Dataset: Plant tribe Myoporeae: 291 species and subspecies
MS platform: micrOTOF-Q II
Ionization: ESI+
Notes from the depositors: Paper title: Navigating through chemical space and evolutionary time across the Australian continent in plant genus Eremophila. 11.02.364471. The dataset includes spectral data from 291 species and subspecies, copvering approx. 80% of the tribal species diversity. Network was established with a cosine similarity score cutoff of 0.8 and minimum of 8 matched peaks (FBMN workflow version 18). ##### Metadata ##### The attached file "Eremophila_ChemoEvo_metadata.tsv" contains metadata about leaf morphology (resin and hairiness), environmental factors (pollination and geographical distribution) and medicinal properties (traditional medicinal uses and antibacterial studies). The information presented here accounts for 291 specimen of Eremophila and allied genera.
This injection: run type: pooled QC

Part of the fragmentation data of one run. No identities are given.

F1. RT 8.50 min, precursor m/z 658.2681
**intense, > 50 %** 321.133 261.113
**moderate, 15–50 %** 262.116
**faint, ≤ 15 %** 338.161 322.138

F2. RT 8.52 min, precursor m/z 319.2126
**intense, > 50 %** 261.112 243.101 215.107 197.095 169.101 164.083 163.075 146.073 97.028
**moderate, 15–50 %** 225.091

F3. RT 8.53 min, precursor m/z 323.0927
**intense, > 50 %** 261.111 243.101 215.108 197.096 169.102 164.082 146.073 119.084 97.029
**moderate, 15–50 %** 163.074

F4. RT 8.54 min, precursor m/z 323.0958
**intense, > 50 %** 261.111 243.100 215.106 197.098 177.056 169.101 164.084 146.072 97.029
**moderate, 15–50 %** 119.085

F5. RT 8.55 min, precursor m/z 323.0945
**intense, > 50 %** 197.096 177.054 164.082 146.073
**moderate, 15–50 %** 261.111 243.102 215.105 169.101 147.077 97.028

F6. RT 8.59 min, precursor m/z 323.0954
**intense, > 50 %** 177.055
**moderate, 15–50 %** 261.111 197.095 169.103 164.083 163.073 146.074 145.030 119.086 97.028

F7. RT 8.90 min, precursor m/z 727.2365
**intense, > 50 %** 177.055
**moderate, 15–50 %** 339.111 178.057
**faint, ≤ 15 %** 371.156 355.156 353.140 340.108 321.099 207.063 145.029

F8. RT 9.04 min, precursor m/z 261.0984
**intense, > 50 %** 146.073 119.086
**moderate, 15–50 %** 164.080 149.060 147.078 145.064 118.078 117.070 105.071 91.054

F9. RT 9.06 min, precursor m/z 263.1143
**intense, > 50 %** 147.080 146.073 119.086 105.070
**moderate, 15–50 %** 199.112 133.064 118.077 111.044 97.028 91.055

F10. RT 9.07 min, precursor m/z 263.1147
**intense, > 50 %** 147.080 146.072 119.086 105.069
**moderate, 15–50 %** 199.110 171.116 133.065 107.085 97.028 91.055

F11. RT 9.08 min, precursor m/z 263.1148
**intense, > 50 %** 147.080 119.085 105.070
**moderate, 15–50 %** 199.112 171.116 133.064 111.044 107.085 97.029 91.054

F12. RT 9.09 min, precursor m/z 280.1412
**intense, > 50 %** 199.111 147.079 111.043 107.085 105.070 97.028
**moderate, 15–50 %** 245.117 227.105 171.118 119.084

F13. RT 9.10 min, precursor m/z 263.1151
**intense, > 50 %** 147.080 119.086 105.070
**moderate, 15–50 %** 199.111 171.116 133.064 123.081 111.044 107.086 97.028

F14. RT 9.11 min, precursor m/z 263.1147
**intense, > 50 %** 147.080 119.085 105.070
**moderate, 15–50 %** 199.111 171.117 133.065 111.044 107.085 97.028 91.054

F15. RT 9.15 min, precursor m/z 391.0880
**intense, > 50 %** 377.081 376.079 375.069 358.063
**moderate, 15–50 %** 330.067 302.082

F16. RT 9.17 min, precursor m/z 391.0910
**intense, > 50 %** 376.081 330.078
**moderate, 15–50 %** 377.087 375.059 358.066 347.085 331.119 331.068 302.077
**faint, ≤ 15 %** 310.968

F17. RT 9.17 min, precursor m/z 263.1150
**intense, > 50 %** 147.081 119.086 105.070
**moderate, 15–50 %** 199.112 171.117 133.065 111.044 107.086 97.029 91.055

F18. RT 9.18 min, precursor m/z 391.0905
**intense, > 50 %** 376.080 358.067
**moderate, 15–50 %** 375.070 361.087 330.073 302.077
**faint, ≤ 15 %** 377.085 359.078 345.079 108.054

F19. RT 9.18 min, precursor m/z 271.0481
**intense, > 50 %** 153.015
**moderate, 15–50 %** 229.030 119.049 79.064

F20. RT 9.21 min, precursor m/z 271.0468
**intense, > 50 %** 153.019
**moderate, 15–50 %** 227.066 199.073 149.018 145.029 69.039
**faint, ≤ 15 %** 81.069

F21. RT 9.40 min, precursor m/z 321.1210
**intense, > 50 %** 146.072 97.028
**moderate, 15–50 %** 243.101 215.109 197.096 169.099 163.073 159.113 118.077 105.071

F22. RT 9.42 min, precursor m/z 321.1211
**intense, > 50 %** 146.072 97.028
**moderate, 15–50 %** 243.101 215.106 197.096 187.110 169.101 163.075 119.085 105.071

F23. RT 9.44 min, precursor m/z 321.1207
**intense, > 50 %** 197.095 146.073 97.028
**moderate, 15–50 %** 243.101 215.106 169.101 164.083 163.075 119.085 105.070

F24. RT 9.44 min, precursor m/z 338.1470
**intense, > 50 %** 261.114 243.100 215.106 197.094 146.071 97.030
**moderate, 15–50 %** 169.103 165.087 164.084 163.077

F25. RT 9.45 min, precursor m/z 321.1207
**intense, > 50 %** 197.096 169.101 146.073 97.029
**moderate, 15–50 %** 243.101 215.107 164.083 163.074 119.085 105.070

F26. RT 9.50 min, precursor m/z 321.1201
**intense, > 50 %** 215.106 197.097 169.101 146.072 97.029
**moderate, 15–50 %** 243.102 164.082 163.075 159.117 105.070

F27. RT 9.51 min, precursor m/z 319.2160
**intense, > 50 %** 215.105 197.096 169.102 146.073 105.071 97.029
**moderate, 15–50 %** 187.145 159.116 145.102 119.087

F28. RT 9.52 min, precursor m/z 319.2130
**intense, > 50 %** 187.145 145.102 131.085 105.071 97.030
**moderate, 15–50 %** 165.089 147.078 146.071 143.086 119.087

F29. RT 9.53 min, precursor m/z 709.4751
**intense, > 50 %** 319.225 301.216
**moderate, 15–50 %** 320.230 302.221 273.222
**faint, ≤ 15 %** 337.240 303.344 301.301 274.225 255.211

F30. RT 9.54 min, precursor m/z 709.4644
**intense, > 50 %** 319.226 301.215
**moderate, 15–50 %** 320.233 302.220 273.222 255.211
**faint, ≤ 15 %** 337.231 321.237 274.224

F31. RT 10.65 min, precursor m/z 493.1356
**intense, > 50 %** 283.060
**moderate, 15–50 %** 284.062
**faint, ≤ 15 %** 285.051 255.060

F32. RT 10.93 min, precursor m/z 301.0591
**intense, > 50 %** 283.059 255.066 223.037
**moderate, 15–50 %** 269.047 256.064 241.048 225.052 224.045 166.994 153.019

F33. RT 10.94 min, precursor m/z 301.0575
**intense, > 50 %** 283.061 255.064 223.039
**moderate, 15–50 %** 269.046 256.068 225.055 153.018
**faint, ≤ 15 %** 284.063 224.043 148.986

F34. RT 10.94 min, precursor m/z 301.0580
**intense, > 50 %** 283.060 255.066 223.039
**moderate, 15–50 %** 269.043 241.051 225.054 224.043 153.018
**faint, ≤ 15 %** 256.070 166.997

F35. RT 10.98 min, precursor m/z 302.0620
**intense, > 50 %** 283.060 255.064 223.040
**moderate, 15–50 %** 269.046 225.054 153.018
**faint, ≤ 15 %** 256.069 241.054 224.042 107.084

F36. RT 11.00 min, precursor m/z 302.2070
**intense, > 50 %** 283.060 255.066 223.037
**moderate, 15–50 %** 269.044 225.055 224.042 153.018 107.085 93.071
**faint, ≤ 15 %** 241.053

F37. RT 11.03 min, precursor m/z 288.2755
**intense, > 50 %** 286.078
**moderate, 15–50 %** 272.060 271.054 106.086 88.074
**faint, ≤ 15 %** 244.068 107.089 71.084 70.065 67.060

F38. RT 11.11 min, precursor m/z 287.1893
**intense, > 50 %** 285.076 270.048
**moderate, 15–50 %** 271.049
**faint, ≤ 15 %** 285.191 213.156 106.084 105.073

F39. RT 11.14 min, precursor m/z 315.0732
**intense, > 50 %** 300.065
**moderate, 15–50 %** 301.063 300.128 272.067 81.065
**faint, ≤ 15 %** 282.058 261.733 255.128 175.141

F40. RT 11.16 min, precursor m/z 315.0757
**intense, > 50 %** 300.060
**moderate, 15–50 %** 168.002
**faint, ≤ 15 %** 301.067 272.060 254.052 203.177 141.072 133.063 128.067 109.098

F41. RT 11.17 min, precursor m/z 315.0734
**intense, > 50 %** 300.063
**moderate, 15–50 %** 301.065 109.096
**faint, ≤ 15 %** 301.123 272.088 272.049 209.128 168.007 145.098 105.080

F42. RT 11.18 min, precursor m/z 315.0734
**intense, > 50 %** 300.059
**faint, ≤ 15 %** 301.071 285.079 282.047 272.061 210.164 183.112 159.155 137.025 109.101

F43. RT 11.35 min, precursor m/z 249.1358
**intense, > 50 %** 83.049
**moderate, 15–50 %** 111.044
**faint, ≤ 15 %** 147.079 119.085 105.070 95.049 93.069 91.054 84.052 67.054

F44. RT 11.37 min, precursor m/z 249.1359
**intense, > 50 %** 83.049
**moderate, 15–50 %** 111.044
**faint, ≤ 15 %** 149.095 147.082 119.085 105.069 95.048 93.070 84.052 67.054

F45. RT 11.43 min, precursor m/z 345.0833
**intense, > 50 %** 330.075 312.061
**moderate, 15–50 %** 329.066 313.067 311.053 287.058 284.060
**faint, ≤ 15 %** 315.053 295.065 269.039

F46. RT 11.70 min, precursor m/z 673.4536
**intense, > 50 %** 337.236
**moderate, 15–50 %** 338.239 319.227 301.214
**faint, ≤ 15 %** 321.222 320.228 319.314 302.220 301.258 255.208

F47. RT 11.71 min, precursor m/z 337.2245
**intense, > 50 %** 147.115 133.101 123.117 109.101 107.085 95.086 93.071 81.069
**moderate, 15–50 %** 121.101 105.071

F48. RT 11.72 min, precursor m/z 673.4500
**intense, > 50 %** 337.237
**moderate, 15–50 %** 338.240 319.228
**faint, ≤ 15 %** 339.248 320.227 302.211 301.213 273.219

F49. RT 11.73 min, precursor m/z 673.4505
**intense, > 50 %** 337.236
**moderate, 15–50 %** 338.245 319.228 301.216
**faint, ≤ 15 %** 339.238 320.225

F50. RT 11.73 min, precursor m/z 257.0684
**intense, > 50 %** 153.019 131.049
**faint, ≤ 15 %** 255.098 255.061 173.062 154.018 132.053 111.019 103.053 79.052

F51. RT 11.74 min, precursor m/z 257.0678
**intense, > 50 %** 153.018
**moderate, 15–50 %** 131.049 103.054
**faint, ≤ 15 %** 173.055 154.023 151.037 132.052 91.052 79.054

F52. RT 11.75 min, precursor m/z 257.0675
**intense, > 50 %** 153.019
**moderate, 15–50 %** 131.049 103.055
**faint, ≤ 15 %** 154.024 151.036 107.049 91.055 79.052

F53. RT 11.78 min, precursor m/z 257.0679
**intense, > 50 %** 153.019
**moderate, 15–50 %** 131.049 103.055
**faint, ≤ 15 %** 154.022 151.041 132.052 107.049

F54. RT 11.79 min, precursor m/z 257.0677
**intense, > 50 %** 153.018
**moderate, 15–50 %** 131.049
**faint, ≤ 15 %** 154.021 132.053 107.049 103.054

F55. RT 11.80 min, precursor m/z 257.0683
**intense, > 50 %** 153.019
**moderate, 15–50 %** 131.049 103.053
**faint, ≤ 15 %** 154.021 151.038 132.052 107.048

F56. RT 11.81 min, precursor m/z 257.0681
**intense, > 50 %** 153.018
**moderate, 15–50 %** 131.049 103.054
**faint, ≤ 15 %** 154.021 151.041 132.053 107.048 91.054

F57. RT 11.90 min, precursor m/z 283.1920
**intense, > 50 %** 270.052
**faint, ≤ 15 %** 271.056 161.139 145.099 143.083 131.084 119.084 95.086 93.074 91.056

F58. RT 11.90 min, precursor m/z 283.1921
**intense, > 50 %** 270.054
**faint, ≤ 15 %** 265.196 183.118 171.125 147.117 145.099 119.084 107.087 95.085 91.053

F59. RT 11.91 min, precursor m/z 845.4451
**intense, > 50 %** 405.228 301.215
**moderate, 15–50 %** 423.234 302.216 283.206
**faint, ≤ 15 %** 424.232 406.230 319.228 284.208 255.210

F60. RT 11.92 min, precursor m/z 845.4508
**intense, > 50 %** 405.232 301.215
**moderate, 15–50 %** 423.235 406.240 302.219 283.206
**faint, ≤ 15 %** 319.234 284.209 265.194 255.211

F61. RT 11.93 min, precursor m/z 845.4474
**intense, > 50 %** 405.226 301.217
**moderate, 15–50 %** 423.235 406.224 302.218 283.206
**faint, ≤ 15 %** 424.243 407.227 265.191 255.218

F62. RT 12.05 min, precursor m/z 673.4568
**intense, > 50 %** 301.216 245.153
**moderate, 15–50 %** 320.230 319.229 302.214 273.225 255.211
**faint, ≤ 15 %** 283.203 256.211 109.103

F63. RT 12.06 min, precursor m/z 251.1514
**intense, > 50 %** 83.049
**moderate, 15–50 %** 149.098 121.101 111.043 107.085 93.070 81.070 67.053
**faint, ≤ 15 %** 95.084 91.054

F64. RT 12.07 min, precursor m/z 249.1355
**intense, > 50 %** 83.049
**moderate, 15–50 %** 149.095
**faint, ≤ 15 %** 119.086 111.045 107.084 105.069 93.069 91.054 79.055 67.053

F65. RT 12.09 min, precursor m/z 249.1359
**intense, > 50 %** 83.049
**moderate, 15–50 %** 111.045
**faint, ≤ 15 %** 147.083 119.085 107.085 105.069 95.049 93.070 91.054 67.055

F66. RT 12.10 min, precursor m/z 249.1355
**intense, > 50 %** 83.049
**moderate, 15–50 %** 111.044
**faint, ≤ 15 %** 151.077 149.096 147.080 119.086 105.070 93.070 91.056 67.054

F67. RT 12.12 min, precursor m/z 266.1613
**intense, > 50 %** 83.049
**moderate, 15–50 %** 147.080 111.044
**faint, ≤ 15 %** 175.072 151.074 149.095 119.084 105.070 93.070 84.052

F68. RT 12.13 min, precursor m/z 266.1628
**intense, > 50 %** 83.049
**moderate, 15–50 %** 111.043
**faint, ≤ 15 %** 151.076 149.098 147.080 121.100 119.087 93.071 84.051 67.053

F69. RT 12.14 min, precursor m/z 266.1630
**intense, > 50 %** 83.049
**moderate, 15–50 %** 111.043
**faint, ≤ 15 %** 151.079 149.092 147.081 121.097 119.085 107.088 105.068 91.051

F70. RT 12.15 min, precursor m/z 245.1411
**intense, > 50 %** 157.102
**moderate, 15–50 %** 199.148 159.116 145.099 143.086 131.086 117.067 107.089 105.072 95.088

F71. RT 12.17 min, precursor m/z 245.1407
**intense, > 50 %** 199.150 157.101 143.086 105.070
**moderate, 15–50 %** 159.119 145.102 131.084 107.085 95.085 91.056

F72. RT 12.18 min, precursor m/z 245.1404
**intense, > 50 %** 199.149 157.101 145.101 143.085
**moderate, 15–50 %** 159.117 131.086 107.086 105.071 95.086 91.054

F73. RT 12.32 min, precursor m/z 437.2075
**intense, > 50 %** 315.194
**moderate, 15–50 %** 333.207 316.200 297.182 269.192 135.119
**faint, ≤ 15 %** 298.189 270.182 135.040 95.083

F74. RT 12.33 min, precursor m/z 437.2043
**intense, > 50 %** 315.192
**moderate, 15–50 %** 333.207 316.195 297.186 269.188 135.119 95.093
**faint, ≤ 15 %** 298.198 187.144 81.070

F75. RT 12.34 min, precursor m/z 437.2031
**intense, > 50 %** 315.198
**moderate, 15–50 %** 333.206 316.199 298.185 297.185 269.190 147.116
**faint, ≤ 15 %** 251.183 135.118 133.104

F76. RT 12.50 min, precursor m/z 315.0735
**intense, > 50 %** 300.064
**moderate, 15–50 %** 301.067
**faint, ≤ 15 %** 302.068 285.041 119.083 97.101 93.071 88.064 81.069 69.074

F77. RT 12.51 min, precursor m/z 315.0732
**intense, > 50 %** 300.064
**moderate, 15–50 %** 301.061
**faint, ≤ 15 %** 300.151 299.058 285.043 251.194 133.095 81.071

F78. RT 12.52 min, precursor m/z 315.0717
**intense, > 50 %** 300.063
**moderate, 15–50 %** 301.064
**faint, ≤ 15 %** 299.052 285.031 272.061 271.183 135.111 106.085 95.086 86.101

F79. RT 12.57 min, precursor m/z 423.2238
**intense, > 50 %** 301.217 255.211 123.117 121.102 107.084
**moderate, 15–50 %** 283.206 147.113 145.098 109.101 95.087

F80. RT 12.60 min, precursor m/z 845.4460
**intense, > 50 %** 423.235
**moderate, 15–50 %** 424.240 406.220 405.228 301.214
**faint, ≤ 15 %** 504.119 425.266 319.255 319.220 302.209

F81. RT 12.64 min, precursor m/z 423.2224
**intense, > 50 %** 301.216 255.210 107.086 95.085
**moderate, 15–50 %** 173.128 149.098 147.116 145.100 133.101 123.117

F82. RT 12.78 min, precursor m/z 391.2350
**intense, > 50 %** 376.259
**moderate, 15–50 %** 269.223 185.132 105.067 95.085
**faint, ≤ 15 %** 377.255 171.117 161.133 131.083 109.100

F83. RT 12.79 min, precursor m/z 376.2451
**intense, > 50 %** 302.188 293.185 292.197
**moderate, 15–50 %** 359.215 303.189 294.185 275.171 209.134

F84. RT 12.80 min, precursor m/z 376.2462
**intense, > 50 %** 302.190 293.190 292.200
**moderate, 15–50 %** 303.185 294.194 218.134 209.129
**faint, ≤ 15 %** 358.249 210.125 126.050

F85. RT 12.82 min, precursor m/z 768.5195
**intense, > 50 %** 393.285 376.255
**moderate, 15–50 %** 377.260
**faint, ≤ 15 %** 394.285 378.267

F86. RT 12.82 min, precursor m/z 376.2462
**intense, > 50 %** 302.189 293.187 292.203
**moderate, 15–50 %** 358.251 303.189 275.175 209.127
**faint, ≤ 15 %** 294.191 218.123 210.103

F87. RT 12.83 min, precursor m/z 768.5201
**intense, > 50 %** 393.287 376.259
**moderate, 15–50 %** 394.293 377.265

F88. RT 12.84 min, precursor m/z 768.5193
**intense, > 50 %** 393.284 376.257
**moderate, 15–50 %** 394.286 377.261

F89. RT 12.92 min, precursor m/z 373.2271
**intense, > 50 %** 302.186 293.183 292.203
**moderate, 15–50 %** 358.254 219.109 218.131 209.128 81.069
**faint, ≤ 15 %** 269.226 119.085

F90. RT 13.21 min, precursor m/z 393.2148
**intense, > 50 %** 376.256
**moderate, 15–50 %** 377.265 297.170 219.134 201.125 191.144 175.146 95.049
**faint, ≤ 15 %** 173.125 133.103

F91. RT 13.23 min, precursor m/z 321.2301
**intense, > 50 %** 133.100 107.086 95.085 93.070 81.069
**moderate, 15–50 %** 123.116 121.101 119.086 109.101 105.069

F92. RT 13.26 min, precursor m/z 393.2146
**intense, > 50 %** 376.259 297.171 219.138 201.125 191.143 95.050
**moderate, 15–50 %** 251.166 192.142 175.147 133.103

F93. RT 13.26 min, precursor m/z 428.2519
**intense, > 50 %** 315.197 297.176 219.137 201.128 191.142 113.095 95.050
**moderate, 15–50 %** 375.217 237.152 133.102

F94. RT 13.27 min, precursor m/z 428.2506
**intense, > 50 %** 315.196 297.174 201.127 191.142 113.096 95.048
**moderate, 15–50 %** 375.217 237.147 219.136 133.102

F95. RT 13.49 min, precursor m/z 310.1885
**intense, > 50 %** 233.154 215.144 135.117 133.100 109.101 95.084 81.069
**moderate, 15–50 %** 187.150 177.091 107.084

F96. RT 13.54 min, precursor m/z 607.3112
**intense, > 50 %** 255.136
**moderate, 15–50 %** 315.158 256.139
**faint, ≤ 15 %** 316.163

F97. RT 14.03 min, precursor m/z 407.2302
**intense, > 50 %** 95.087 81.070
**moderate, 15–50 %** 303.230 161.134 135.117 121.102 109.101 109.065 107.086 93.070

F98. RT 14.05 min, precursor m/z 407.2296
**intense, > 50 %** 109.065 107.086 95.085 81.070
**moderate, 15–50 %** 303.232 161.132 135.116 133.102 121.101 109.100

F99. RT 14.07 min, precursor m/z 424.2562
**intense, > 50 %** 303.231 95.085 81.070
**moderate, 15–50 %** 285.223 267.213 201.164 179.142 161.131 137.094 107.085

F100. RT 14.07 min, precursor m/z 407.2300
**intense, > 50 %** 109.064 95.085 81.069
**moderate, 15–50 %** 303.231 161.132 137.096 135.116 121.100 109.100 107.085
